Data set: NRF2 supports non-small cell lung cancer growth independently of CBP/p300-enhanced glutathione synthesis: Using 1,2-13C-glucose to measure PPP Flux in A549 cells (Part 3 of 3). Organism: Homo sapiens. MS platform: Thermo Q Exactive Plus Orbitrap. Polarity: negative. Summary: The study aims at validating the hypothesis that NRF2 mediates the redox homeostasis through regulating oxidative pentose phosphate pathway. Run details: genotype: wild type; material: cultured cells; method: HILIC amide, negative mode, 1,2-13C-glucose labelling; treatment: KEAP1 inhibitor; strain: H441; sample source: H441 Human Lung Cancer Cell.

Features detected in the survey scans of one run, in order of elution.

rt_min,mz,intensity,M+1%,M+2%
1.06,99.019,6.0e5,-,-
1.06,180.033,3.9e5,-,-
1.06,551.079,3.1e5,-,-
1.07,129.091,4.5e5,-,-
1.07,84.008,3.0e5,-,-
1.07,157.122,6.7e5,-,-
1.08,550.078,1.4e6,-,-
1.08,194.082,8.2e5,10,-
1.08,84.950,5.5e5,-,-
1.08,249.100,3.4e5,-,-
1.08,61.987,5.0e6,-,-
1.08,65.013,1.9e6,-,-
1.08,116.927,1.8e6,-,-
1.09,143.070,5.1e5,-,-
1.09,115.003,1.6e6,-,-
1.09,179.055,3.2e5,-,-
1.10,134.894,1.1e6,-,-
1.10,125.899,5.5e5,-,-
1.10,403.189,4.6e5,23,-
1.10,534.128,8.5e5,18,-
1.11,97.040,9.6e5,-,-
1.11,297.147,4.0e5,16,-
1.11,61.017,5.1e6,-,-
1.11,204.981,2.0e6,7,-
1.11,123.901,1.4e6,-,-
1.11,136.891,3.3e5,-,-
1.11,148.906,2.9e5,-,-
1.11,221.082,3.2e5,-,-
1.12,289.959,4.5e5,-,-
1.12,115.003,3.1e6,-,-
1.12,110.975,1.4e6,-,-
1.13,129.018,1.3e6,-,-
1.13,71.013,6.4e5,-,-
1.13,291.041,5.8e5,19,16
1.13,248.894,5.7e5,-,-
1.13,85.028,3.6e5,-,-
1.13,200.129,3.4e5,-,-
1.13,404.240,3.2e5,-,-
1.13,161.913,4.3e6,-,-
1.13,353.049,1.2e6,21,-
1.13,128.941,9.7e5,-,-
1.13,182.045,5.5e5,15,-
1.13,162.913,5.0e5,13,-
1.13,562.874,5.0e5,-,-
1.13,115.920,4.3e5,-,-
1.14,130.058,5.6e5,-,-
1.14,242.007,8.4e5,-,-
1.14,243.899,4.8e5,-,-
1.14,115.003,2.4e6,8,-
1.14,239.032,1.4e6,-,-
1.14,148.906,3.8e5,-,-
1.15,560.876,1.2e6,-,-
1.15,125.899,7.0e5,-,-
1.15,248.846,3.5e5,-,-
1.15,65.013,2.3e6,-,-
1.16,463.166,1.2e6,20,-
1.16,150.920,4.0e5,-,-
1.16,722.514,3.8e5,-,-
1.17,125.899,6.3e5,-,-
1.17,818.593,5.8e5,53,31
1.17,123.046,3.5e5,-,-
1.18,346.872,8.0e5,-,-
1.18,212.834,6.9e5,-,-
1.18,348.870,6.5e5,-,-
1.18,211.058,4.0e5,-,-
1.18,790.562,5.5e5,-,-
1.18,217.988,4.3e5,-,-
1.19,95.951,9.9e5,-,-
1.19,112.954,5.7e5,-,-
1.19,301.121,3.0e5,20,-
1.19,141.016,4.0e6,-,-
1.19,68.013,1.5e6,4,-
1.19,200.049,9.6e5,16,9
1.19,263.046,7.6e5,15,10
1.20,214.832,8.1e5,-,-
1.20,258.960,6.0e5,-,-
1.20,764.546,4.3e5,50,-
1.21,285.126,2.5e6,14,-
1.21,123.901,2.3e6,-,-
1.21,348.122,7.8e5,-,-
1.21,237.062,6.4e5,-,-
1.21,265.075,6.1e5,-,-
1.21,133.991,6.0e5,-,-
1.21,258.002,3.8e5,-,-
1.21,716.525,3.1e5,54,-
1.21,249.100,3.1e5,-,-
1.21,714.509,2.9e5,44,-
1.21,267.091,6.4e5,11,-
1.21,171.102,5.9e5,-,-
1.21,154.993,3.6e5,-,-
1.22,141.016,4.7e6,-,-
1.22,173.118,2.3e6,9,-
1.22,396.087,1.3e6,18,-
1.22,479.161,8.3e5,24,-
1.22,94.994,7.6e5,-,-
1.22,83.024,3.9e5,-,-
1.22,216.830,3.1e5,-,-
1.23,289.102,1.5e6,17,7
1.23,242.176,1.4e6,13,-
1.23,185.045,4.9e5,-,-
1.23,215.014,3.2e5,-,-
1.23,123.901,2.6e6,-,-
1.23,528.274,9.3e5,26,8
1.23,761.583,8.7e5,61,20
1.23,506.289,4.8e5,29,-
1.23,255.114,3.8e5,23,-
1.23,125.060,3.7e5,-,-
1.23,121.040,3.2e5,-,-
1.24,157.086,3.4e5,-,-
1.24,65.013,2.4e6,-,-
1.24,134.894,1.2e6,-,-
1.24,307.112,1.0e6,21,-
1.24,370.108,7.0e5,17,-
1.24,95.024,4.3e5,-,-
1.24,582.379,4.0e5,29,-
1.24,123.055,3.7e5,-,-
1.24,136.891,3.7e5,-,-
1.25,116.927,1.3e6,-,-
1.25,125.899,1.1e6,-,-
1.25,113.034,3.3e5,-,-
1.25,398.124,3.1e5,15,-
1.25,425.124,5.7e5,21,-
1.25,436.284,4.5e5,19,-
1.26,187.061,2.8e6,9,-
1.26,330.032,4.1e5,-,-
1.26,408.164,5.4e5,15,-
1.26,148.906,3.9e5,-,-
1.26,122.975,1.1e6,-,-
1.26,127.000,1.0e6,-,-
1.26,125.060,6.7e5,13,-
1.26,554.347,4.8e5,31,18
1.27,90.018,4.0e5,-,-
1.27,139.998,3.1e5,-,-
1.27,136.990,4.4e5,-,-
1.28,115.039,1.8e6,-,-
1.28,132.867,4.3e5,-,-
1.29,194.905,6.1e5,-,-
1.29,347.044,3.0e5,-,-
1.29,371.255,3.2e5,22,-
1.30,172.957,7.6e5,-,-
1.30,87.008,3.5e5,-,-
1.30,116.927,3.0e6,-,-
1.30,123.901,2.3e6,-,-
1.31,208.934,3.9e5,-,-
1.31,131.034,3.1e5,-,-
1.31,122.975,1.3e6,-,-
1.32,173.045,7.9e5,-,-
1.32,119.946,3.3e5,-,-
1.33,78.918,1.9e6,-,-
1.33,135.970,7.0e5,-,-
1.35,165.894,1.7e6,-,-
1.36,254.882,6.0e5,-,-
1.36,140.985,5.0e5,-,-
1.36,116.927,2.0e6,-,-
1.36,163.896,1.6e6,-,-
1.36,252.884,5.9e5,-,-
1.37,184.822,6.0e5,-,-
1.38,182.824,1.1e6,-,-
1.39,258.782,7.7e5,-,-
1.39,260.781,5.1e5,-,-
1.39,180.841,2.1e6,-,-
1.41,169.849,3.7e6,-,-
1.41,303.681,5.1e5,-,-
1.41,127.000,8.8e5,-,-
1.41,156.990,5.7e5,-,-
1.41,351.995,3.7e5,-,-
1.42,178.843,2.2e6,-,-
1.42,171.847,1.3e6,-,-
1.42,112.998,1.0e6,-,-
1.42,180.826,6.3e5,-,-
1.42,222.765,5.7e5,-,-
1.42,256.784,4.9e5,-,-
1.42,129.091,3.7e5,-,-
1.42,167.851,2.6e6,-,-
1.42,390.822,9.8e5,-,-
1.42,248.846,3.2e5,-,-
1.42,272.069,3.0e5,-,-
1.42,301.683,4.2e5,-,-
1.43,119.016,8.0e5,-,-
1.44,270.071,3.2e5,-,-
1.44,392.820,1.4e6,-,-
1.44,394.817,4.5e5,-,-
1.45,168.998,5.9e5,-,-
1.46,146.965,8.5e5,-,-
1.46,224.763,4.0e5,-,-
1.47,65.013,2.2e6,-,-
1.48,142.019,2.9e5,-,-
1.50,134.894,7.0e5,-,-
1.50,248.846,3.2e5,-,-
1.50,65.013,2.3e6,-,-
1.52,122.975,1.0e6,-,-
1.52,99.044,6.2e5,9,-
1.53,148.906,3.2e5,-,-
1.53,122.975,1.1e6,-,-
1.55,125.899,4.9e5,-,-
1.56,122.975,1.3e6,-,-
1.56,112.984,6.6e5,-,-
1.57,148.906,3.3e5,-,-
1.57,61.017,5.0e6,-,-
1.58,119.034,3.4e5,-,-
1.58,65.013,2.6e6,-,-
1.58,123.901,1.8e6,-,-
1.59,125.899,7.4e5,-,-
1.59,166.050,2.9e6,9,-
1.59,134.046,1.9e6,-,-
1.59,122.975,1.5e6,-,-
1.59,111.019,1.1e6,6,-
1.59,307.112,3.0e5,-,-
1.60,127.000,1.1e6,-,-
1.61,275.069,5.0e5,-,-
1.61,133.041,3.2e5,-,-
1.62,249.098,3.0e5,-,-
1.62,87.008,1.5e6,-,-
1.63,125.899,7.5e5,-,-
1.64,87.044,1.3e6,-,-
1.65,131.034,8.1e5,-,-
1.65,89.051,4.3e5,-,-
1.66,133.041,4.2e5,-,-
1.67,174.996,1.0e6,-,-
1.67,148.906,4.2e5,-,-
1.68,61.017,4.8e6,-,-
1.68,89.014,4.5e6,-,-
1.69,181.014,5.5e5,-,-
1.69,65.013,2.4e6,-,-
1.70,141.016,5.0e6,-,-
1.70,125.899,7.3e5,-,-
1.70,137.986,7.1e5,-,-
1.70,148.906,4.1e5,-,-
1.70,146.965,3.4e6,-,-
1.70,122.975,1.3e6,-,-
1.71,116.933,4.8e6,-,-
1.71,207.865,4.4e5,-,-
1.72,146.907,9.9e5,-,-
1.72,101.023,3.9e5,-,-
1.73,65.013,1.9e6,-,-
1.73,202.108,4.0e5,-,-
1.73,269.249,3.6e5,-,-
1.73,248.846,3.2e5,-,-
1.74,89.990,5.0e5,-,-
1.75,125.899,7.2e5,-,-
1.75,134.864,4.3e5,-,-
1.75,200.129,3.2e5,-,-
1.76,148.906,4.5e5,-,-
1.76,89.014,5.0e6,-,-
1.76,123.901,2.1e6,-,-
1.76,168.066,1.2e6,11,-
1.77,242.043,3.8e5,-,-
1.77,134.046,1.5e6,11,-
1.78,176.038,3.2e6,-,-
1.78,213.017,3.0e5,-,-
1.78,116.933,5.0e6,-,-
1.78,123.901,1.9e6,-,-
1.79,203.868,2.1e6,-,-
1.79,249.101,3.3e5,-,-
1.79,133.041,3.1e5,-,-
1.79,123.901,1.7e6,-,-
1.79,215.023,7.9e5,9,-
1.79,270.074,4.8e5,-,-
1.80,132.867,6.9e5,-,-
1.81,65.013,2.1e6,-,-
1.81,125.899,6.5e5,-,-
1.81,261.016,4.0e5,-,-
1.82,134.046,1.5e6,10,-
1.82,148.906,4.0e5,-,-
1.82,203.026,3.0e6,-,-
1.82,98.060,8.0e5,-,-
1.82,200.016,6.4e5,14,-
1.83,117.928,1.1e6,-,-
1.83,189.943,3.2e5,-,-
1.83,219.001,3.2e5,-,-
1.83,311.296,2.9e5,-,-
1.84,134.046,1.5e6,-,-
1.84,125.899,7.0e5,-,-
1.85,205.867,2.0e6,-,-
1.85,316.035,4.5e5,-,-
1.85,158.938,5.0e5,-,-
1.85,84.950,3.2e5,-,-
1.85,203.056,3.1e5,-,-
1.86,61.017,4.6e6,-,-
1.87,134.894,1.6e6,-,-
1.87,134.046,1.5e6,10,-
1.87,136.891,5.2e5,-,-
1.87,148.906,4.2e5,-,-
1.87,172.021,8.3e5,-,-
1.87,179.958,5.2e5,-,-
1.87,79.956,3.2e5,-,-
1.88,99.007,4.0e5,-,-
1.88,116.933,4.9e6,-,-
1.88,401.078,7.3e5,-,-
1.88,202.023,5.2e5,-,-
1.89,236.953,3.7e5,-,-
1.90,249.102,3.3e5,-,-
1.91,207.988,5.0e5,-,-
1.91,195.905,3.9e5,-,-
1.92,178.951,4.4e5,-,-
1.92,194.905,2.3e6,-,-
1.93,192.066,2.0e6,-,-
1.93,141.016,4.7e6,-,-
1.93,122.975,1.2e6,-,-
1.95,65.013,2.0e6,-,-
1.95,137.035,1.9e6,-,-
1.96,134.046,1.6e6,-,-
1.96,453.228,3.4e5,-,-
1.97,98.024,5.8e5,-,-
1.98,148.906,3.8e5,-,-
1.98,123.901,2.4e6,-,-
1.98,90.015,5.1e5,-,-
1.99,116.927,2.7e6,-,-
1.99,233.103,2.5e6,11,-
1.99,134.046,1.6e6,-,-
1.99,286.105,4.4e5,-,-
1.99,255.100,4.6e5,16,-
1.99,277.110,2.9e5,-,-
2.00,193.071,4.0e5,-,-
2.00,93.045,2.4e6,-,-
2.01,195.078,1.3e6,-,-
2.01,134.046,1.6e6,-,-
2.04,141.016,4.8e6,-,-
2.04,87.008,4.0e6,-,-
2.04,105.016,4.0e5,-,-
2.04,147.976,5.8e5,-,-
2.05,214.832,6.7e5,-,-
2.05,212.834,5.7e5,-,-
2.05,195.087,8.3e5,-,-
2.06,93.045,3.8e6,8,-
2.06,65.013,2.1e6,-,-
2.06,61.987,2.6e6,-,-
2.06,134.046,1.9e6,-,-
2.06,122.975,1.6e6,-,-
2.06,135.894,1.2e6,-,-
2.06,96.975,7.7e5,-,-
2.06,231.055,7.4e5,-,-
2.06,233.052,3.8e5,-,-
2.07,174.963,1.3e6,-,-
2.07,357.240,1.3e6,20,-
2.07,153.868,4.2e5,-,-
2.07,393.217,2.9e5,-,-
2.07,82.953,9.5e5,-,-
2.07,112.954,4.3e5,-,-
2.07,84.950,4.2e5,-,-
2.07,180.992,3.1e5,-,-
2.08,242.983,3.2e6,7,-
2.08,152.939,2.7e6,-,-
2.08,212.951,8.2e5,-,-
2.08,161.935,5.0e5,-,-
2.08,346.118,3.1e5,-,-
2.08,159.938,1.1e6,-,-
2.08,154.936,8.8e5,-,-
2.08,95.951,8.3e5,-,-
2.08,238.913,5.3e5,-,-
2.08,239.040,5.2e5,-,-
2.08,144.044,4.3e5,-,-
2.08,268.801,4.1e5,-,-
2.08,117.055,3.3e5,-,-
2.08,160.935,4.1e6,-,-
2.08,116.927,2.0e6,-,-
2.08,188.035,1.2e6,-,-
2.08,96.968,8.9e5,-,-
2.08,79.956,8.2e5,-,-
2.08,223.798,7.7e5,-,-
2.08,78.958,3.2e5,-,-
2.09,258.055,5.0e6,16,-
2.09,294.032,1.5e6,14,38
2.09,224.067,1.1e6,17,-
2.09,135.970,9.2e5,-,-
2.09,467.161,6.0e5,-,-
2.09,213.017,4.0e5,17,-
2.09,200.960,4.0e5,17,-
2.09,204.942,3.8e5,-,-
2.09,96.921,1.4e6,-,-
2.09,225.796,4.9e5,-,-
2.09,173.967,3.8e5,-,-
2.10,167.836,1.3e6,-,-
2.10,171.042,6.6e5,-,-
2.10,176.961,4.7e5,-,-
2.10,169.833,1.5e6,-,-
2.10,171.831,7.5e5,-,-
2.10,221.800,5.3e5,-,-
2.11,346.872,4.1e6,-,-
2.11,125.899,3.6e6,-,-
2.11,348.870,3.2e6,3,20
2.11,127.896,1.2e6,-,-
2.11,260.062,5.1e5,20,-
2.11,248.847,3.4e5,-,-
2.11,95.983,3.1e5,-,-
2.12,233.077,3.5e5,28,-
2.13,155.001,5.8e5,-,-
2.13,116.933,1.0e6,-,-
2.14,134.046,2.2e6,9,-
2.14,446.768,3.2e5,-,-
2.15,158.938,1.1e6,-,-
2.15,115.014,3.4e5,-,-
2.15,136.891,3.7e6,-,-
2.15,168.013,4.0e5,-,-
2.16,222.090,3.1e6,11,29
2.16,136.862,2.9e6,-,-
2.16,61.987,1.5e6,-,-
2.16,178.050,1.5e6,-,-
2.16,96.921,1.4e6,-,-
2.18,145.024,3.4e5,-,-
